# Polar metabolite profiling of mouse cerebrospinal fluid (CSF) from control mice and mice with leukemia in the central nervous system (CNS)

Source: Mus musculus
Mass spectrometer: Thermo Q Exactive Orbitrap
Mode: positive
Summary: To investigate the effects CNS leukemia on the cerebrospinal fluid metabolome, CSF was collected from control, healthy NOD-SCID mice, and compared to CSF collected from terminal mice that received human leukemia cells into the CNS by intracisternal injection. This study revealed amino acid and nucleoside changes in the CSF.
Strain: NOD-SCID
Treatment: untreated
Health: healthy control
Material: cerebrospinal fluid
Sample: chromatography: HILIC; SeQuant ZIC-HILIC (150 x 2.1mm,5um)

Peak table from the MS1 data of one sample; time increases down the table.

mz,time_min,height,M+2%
229.154,4.77,8.1e5,-
272.076,4.77,6.5e5,-
233.113,4.77,6.3e5,-
246.116,4.77,4.4e5,-
200.055,4.77,4.1e5,-
181.053,4.77,2.1e5,-
193.083,4.77,1.3e5,-
197.055,4.77,1.2e5,-
322.112,4.79,3.4e5,-
242.157,4.79,2.1e5,-
72.044,4.79,1.7e5,-
87.092,4.79,1.3e5,-
260.112,4.79,1.2e5,-
305.086,4.82,1.9e5,-
275.094,4.82,1.4e5,-
222.097,4.84,1.6e6,-
240.078,4.84,1.3e6,-
334.112,4.84,1.0e6,-
254.093,4.84,8.4e5,-
184.108,4.84,5.1e5,-
140.107,4.84,3.4e5,-
209.054,4.84,2.3e5,-
139.058,4.84,2.0e5,-
112.095,4.84,1.5e5,-
296.123,4.84,1.4e5,-
192.095,4.84,1.2e5,-
120.102,4.87,1.2e6,-
202.090,4.87,9.9e5,-
165.066,4.87,8.5e5,-
154.097,4.87,4.3e5,-
250.051,4.87,1.8e5,-
215.139,4.87,1.6e5,-
814.973,4.87,1.3e5,-
247.092,4.90,9.0e5,-
221.092,4.90,8.1e5,-
175.116,4.90,2.5e5,-
154.159,4.90,1.8e5,-
282.117,4.90,1.7e5,-
186.087,4.90,1.3e5,-
118.065,4.92,6.3e5,-
144.081,4.92,3.7e5,-
152.107,4.92,3.6e5,-
169.084,4.92,1.8e5,-
128.101,4.95,1.6e6,-
301.138,4.95,1.2e6,-
206.044,4.95,4.7e5,-
158.090,4.95,3.1e5,-
207.112,4.95,3.0e5,-
131.049,4.95,2.9e5,-
176.121,4.95,2.7e5,-
166.092,4.95,1.8e5,-
120.085,4.95,1.8e5,-
107.049,4.95,1.6e5,-
111.081,4.98,1.0e6,-
103.054,4.98,7.6e5,-
150.076,4.98,5.4e5,-
149.060,4.98,3.7e5,-
178.117,4.98,2.0e5,-
417.996,4.98,1.8e5,-
174.107,4.98,1.7e5,-
130.086,5.00,1.3e6,-
373.123,5.00,5.2e5,-
190.086,5.00,3.6e5,-
245.058,5.00,3.5e5,-
254.124,5.00,2.3e5,-
166.079,5.00,2.3e5,-
238.070,5.00,1.9e5,-
283.128,5.00,1.9e5,-
120.076,5.00,1.7e5,-
128.107,5.00,1.6e5,-
129.099,5.00,1.6e5,-
287.075,5.00,1.2e5,-
572.084,5.00,1.2e5,-
140.079,5.03,3.0e5,-
199.116,5.03,2.8e5,-
196.079,5.03,2.5e5,-
217.140,5.06,4.5e5,-
221.110,5.14,2.5e6,-
240.096,5.14,1.9e6,-
183.076,5.14,1.3e6,-
160.060,5.14,1.1e6,-
114.055,5.14,7.5e5,-
115.039,5.14,5.1e5,-
240.078,5.14,4.4e5,-
182.190,5.14,3.2e5,-
166.097,5.14,2.2e5,-
152.082,5.14,1.8e5,-
97.028,5.14,1.2e5,-
103.039,5.16,4.4e5,-
233.065,5.16,4.4e5,-
149.064,5.16,4.3e5,-
364.123,5.16,3.2e5,-
266.113,5.16,2.9e5,-
85.028,5.16,2.2e5,-
228.097,5.16,1.5e5,-
238.092,5.16,1.2e5,-
271.128,5.16,1.2e5,-
244.128,5.16,1.2e5,-
127.086,5.19,8.0e5,-
112.050,5.19,7.9e5,-
330.081,5.19,5.4e5,-
262.164,5.19,1.7e5,-
235.092,5.19,1.7e5,-
291.118,5.19,1.5e5,-
139.119,5.21,7.0e5,-
173.084,5.24,6.7e5,-
173.081,5.24,1.9e5,-
364.989,5.24,1.6e5,-
197.044,5.24,1.2e5,-
116.034,5.27,3.1e5,-
199.180,5.27,3.1e5,-
222.123,5.27,1.4e5,-
205.070,5.29,1.7e5,-
137.071,5.32,2.0e6,-
185.164,5.32,2.9e5,-
329.114,5.35,3.7e5,-
126.079,5.35,1.3e5,-
414.233,5.35,1.3e5,-
102.066,5.37,1.2e6,-
173.084,5.37,8.0e5,-
174.089,5.37,7.2e5,-
175.071,5.37,5.8e5,-
108.068,5.37,3.3e5,-
173.102,5.37,2.7e5,-
173.032,5.37,2.1e5,-
173.154,5.37,2.1e5,-
86.060,5.40,1.3e6,-
319.020,5.40,2.0e5,-
173.104,5.40,1.6e5,-
413.982,5.43,6.3e5,-
413.968,5.43,3.0e5,-
173.031,5.43,2.3e5,-
413.960,5.43,1.5e5,-
396.978,5.43,1.5e5,-
812.976,5.45,1.5e6,-
417.003,5.45,1.3e6,-
413.976,5.45,6.8e5,-
348.108,5.45,1.8e5,-
121.072,5.48,3.2e5,-
103.500,5.48,1.4e5,-
535.091,5.48,1.2e5,-
86.096,5.51,2.4e6,-
414.227,5.51,1.4e5,-
142.159,5.53,3.5e5,-
414.042,5.56,2.3e5,-
245.149,5.56,1.3e5,-
102.128,5.59,1.1e6,-
378.968,5.59,9.9e5,-
89.997,5.59,6.3e5,-
442.036,5.59,5.4e5,-
89.995,5.59,5.1e5,-
192.094,5.59,4.6e5,-
351.009,5.59,2.4e5,-
90.108,5.59,1.8e5,-
190.180,5.59,1.6e5,-
413.781,5.59,1.4e5,-
90.107,5.59,1.3e5,-
395.994,5.59,1.2e5,-
168.011,5.61,4.0e5,-
192.075,5.61,2.0e5,-
710.995,5.64,1.6e5,-
353.115,5.69,2.0e5,-
276.071,5.72,2.3e6,-
241.081,5.72,1.8e6,-
272.076,5.72,1.2e6,-
247.092,5.72,1.1e6,-
127.050,5.72,1.1e6,-
275.075,5.72,9.4e5,-
290.086,5.72,8.7e5,-
320.097,5.72,8.2e5,-
226.131,5.72,6.9e5,-
185.055,5.72,6.8e5,-
199.071,5.72,5.9e5,-
256.092,5.72,5.9e5,-
192.079,5.72,5.7e5,-
438.059,5.72,5.0e5,-
218.102,5.72,4.8e5,-
398.976,5.72,4.7e5,-
341.097,5.72,4.6e5,-
288.071,5.72,4.5e5,-
243.060,5.72,4.2e5,-
514.036,5.72,4.1e5,-
403.004,5.72,4.0e5,-
714.990,5.72,3.8e5,-
298.102,5.72,2.4e5,-
299.086,5.72,2.3e5,-
329.097,5.72,2.1e5,-
521.042,5.72,2.0e5,-
240.050,5.72,1.9e5,-
355.065,5.74,2.2e6,-
274.091,5.74,1.9e6,-
245.076,5.74,1.3e6,-
331.112,5.74,9.6e5,-
337.030,5.74,8.7e5,-
248.076,5.74,8.6e5,-
273.060,5.74,8.2e5,-
260.076,5.74,7.7e5,-
620.062,5.74,7.3e5,-
170.044,5.74,7.0e5,-
227.066,5.74,6.9e5,-
